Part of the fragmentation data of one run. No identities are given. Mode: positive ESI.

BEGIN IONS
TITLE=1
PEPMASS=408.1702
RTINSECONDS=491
81.033 5
108.044 6
109.028 15
127.040 18
145.050 5
155.071 100
156.072 8
169.086 7
187.060 17
205.070 4
END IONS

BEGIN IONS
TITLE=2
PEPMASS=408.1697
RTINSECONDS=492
85.029 5
97.028 5
109.030 11
109.063 5
127.039 19
155.071 100
156.073 11
169.086 8
187.061 19
205.072 5
END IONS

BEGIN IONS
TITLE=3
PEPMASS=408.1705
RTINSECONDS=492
81.034 6
85.029 10
108.045 5
109.028 15
127.040 17
155.071 100
156.074 7
169.087 7
187.060 20
205.071 6
END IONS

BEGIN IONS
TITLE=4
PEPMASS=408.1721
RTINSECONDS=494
81.035 4
85.028 6
108.042 6
109.028 9
127.039 16
155.070 100
156.073 10
169.085 9
173.086 6
187.059 16
END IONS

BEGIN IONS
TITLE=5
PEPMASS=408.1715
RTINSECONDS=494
69.031 4
85.027 6
97.027 5
109.029 15
127.038 16
145.049 5
155.070 100
156.074 7
169.086 7
187.059 17
END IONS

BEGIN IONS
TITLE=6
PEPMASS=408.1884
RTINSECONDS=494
69.033 6
85.030 8
97.027 6
109.027 20
127.039 12
145.052 7
155.070 100
156.075 9
169.091 5
187.062 16
END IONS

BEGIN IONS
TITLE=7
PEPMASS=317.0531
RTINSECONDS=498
149.188 4
168.010 5
302.040 100
303.048 24
END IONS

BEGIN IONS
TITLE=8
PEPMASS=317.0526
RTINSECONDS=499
168.005 4
216.159 2
302.041 100
303.050 17
304.051 2
END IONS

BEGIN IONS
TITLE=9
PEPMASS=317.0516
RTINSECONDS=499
95.085 1
168.004 3
272.062 1
299.051 1
302.042 100
303.044 14
END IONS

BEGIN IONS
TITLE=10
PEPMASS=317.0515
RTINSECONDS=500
121.112 1
168.007 4
272.023 1
299.129 1
302.042 100
303.045 14
304.046 2
END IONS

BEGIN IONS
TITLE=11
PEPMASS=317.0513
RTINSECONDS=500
156.080 1
168.008 3
274.048 1
287.089 1
299.060 2
302.042 100
302.210 1
303.047 13
303.115 2
304.047 2
END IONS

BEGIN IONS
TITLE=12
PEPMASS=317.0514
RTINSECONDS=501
168.003 3
169.013 1
272.057 1
302.042 100
303.045 14
304.039 3
END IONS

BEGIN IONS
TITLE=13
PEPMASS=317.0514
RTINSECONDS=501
168.006 3
265.095 1
271.072 1
272.045 1
287.063 2
299.193 1
302.042 100
303.045 14
304.043 3
END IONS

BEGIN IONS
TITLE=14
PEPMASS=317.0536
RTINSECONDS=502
118.967 1
137.020 1
140.007 1
147.088 1
159.080 1
168.004 5
265.161 1
302.042 100
303.049 14
304.045 2
END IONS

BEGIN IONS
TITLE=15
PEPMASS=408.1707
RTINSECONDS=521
85.027 9
85.064 7
109.029 6
109.062 7
127.041 18
127.071 8
155.071 100
156.075 7
169.084 15
187.065 12
END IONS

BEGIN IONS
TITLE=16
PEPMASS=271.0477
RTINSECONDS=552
69.000 18
119.049 26
153.017 100
229.048 17
242.169 15
END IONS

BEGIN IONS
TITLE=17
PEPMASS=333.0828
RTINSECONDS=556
145.026 11
168.007 24
169.004 4
177.057 39
183.029 100
184.025 12
251.046 5
END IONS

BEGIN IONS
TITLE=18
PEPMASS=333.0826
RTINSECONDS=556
135.039 3
137.061 3
145.026 7
168.006 18
169.009 4
177.056 26
183.029 100
183.092 4
184.032 7
230.082 3
END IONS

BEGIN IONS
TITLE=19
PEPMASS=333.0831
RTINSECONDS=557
137.059 7
145.028 14
146.036 6
150.066 4
168.007 28
169.012 3
177.054 28
178.056 4
183.029 100
184.031 14
END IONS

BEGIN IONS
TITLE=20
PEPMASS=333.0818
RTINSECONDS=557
137.062 3
145.031 10
168.006 19
169.012 4
177.056 28
178.054 3
183.029 100
184.030 12
209.041 3
209.072 3
END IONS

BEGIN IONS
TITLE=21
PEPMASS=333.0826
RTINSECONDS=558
137.060 2
145.030 10
149.057 2
150.067 3
168.005 21
169.008 4
177.055 27
178.053 3
183.030 100
184.036 4
END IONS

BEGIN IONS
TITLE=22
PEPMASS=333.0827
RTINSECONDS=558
117.031 4
137.058 3
145.030 14
150.070 4
168.006 25
169.013 4
177.054 30
178.056 5
183.029 100
184.031 15
END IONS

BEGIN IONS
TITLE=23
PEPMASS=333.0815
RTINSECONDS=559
117.031 2
137.058 2
145.028 13
150.070 3
168.006 26
169.013 3
177.056 29
178.060 4
183.030 100
184.032 9
END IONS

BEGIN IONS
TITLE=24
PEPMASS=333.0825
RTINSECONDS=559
117.036 2
137.059 3
145.029 9
150.066 3
168.005 22
169.013 2
177.056 30
178.057 3
183.029 100
184.032 8
END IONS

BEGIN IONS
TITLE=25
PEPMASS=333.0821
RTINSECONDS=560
137.070 2
145.029 9
146.026 1
150.067 2
168.005 25
169.008 3
177.053 26
183.028 100
184.033 10
197.042 2
END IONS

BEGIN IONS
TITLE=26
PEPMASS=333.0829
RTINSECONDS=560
137.061 3
145.029 10
150.068 6
168.006 26
169.009 4
177.056 24
178.057 2
183.029 100
184.032 8
197.040 3
END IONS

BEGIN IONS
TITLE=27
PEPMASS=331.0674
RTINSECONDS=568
183.028 21
187.062 14
218.060 16
230.057 16
231.081 13
257.078 16
257.119 14
270.052 22
315.056 100
316.059 62
END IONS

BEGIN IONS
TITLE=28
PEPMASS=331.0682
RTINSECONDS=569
183.041 25
217.054 37
231.059 32
231.190 26
255.142 26
270.056 35
287.054 37
315.049 100
316.061 78
317.062 47
END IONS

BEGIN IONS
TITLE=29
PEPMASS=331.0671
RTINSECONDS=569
111.039 23
123.094 23
183.032 36
217.052 25
232.084 23
257.095 24
270.053 67
313.144 27
315.049 100
316.053 55
END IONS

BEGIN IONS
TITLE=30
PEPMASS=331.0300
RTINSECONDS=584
168.005 2
301.035 2
316.057 100
317.062 15
318.065 2
END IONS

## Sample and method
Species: Eremophila rugosa
Acquired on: micrOTOF-Q II
Preparation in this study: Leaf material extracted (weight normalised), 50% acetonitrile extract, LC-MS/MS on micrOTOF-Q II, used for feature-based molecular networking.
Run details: phylogenetic clade: h14; setting: eremean; material: leaf extract
Title: Plant tribe Myoporeae: 291 species and subspecies
Accession: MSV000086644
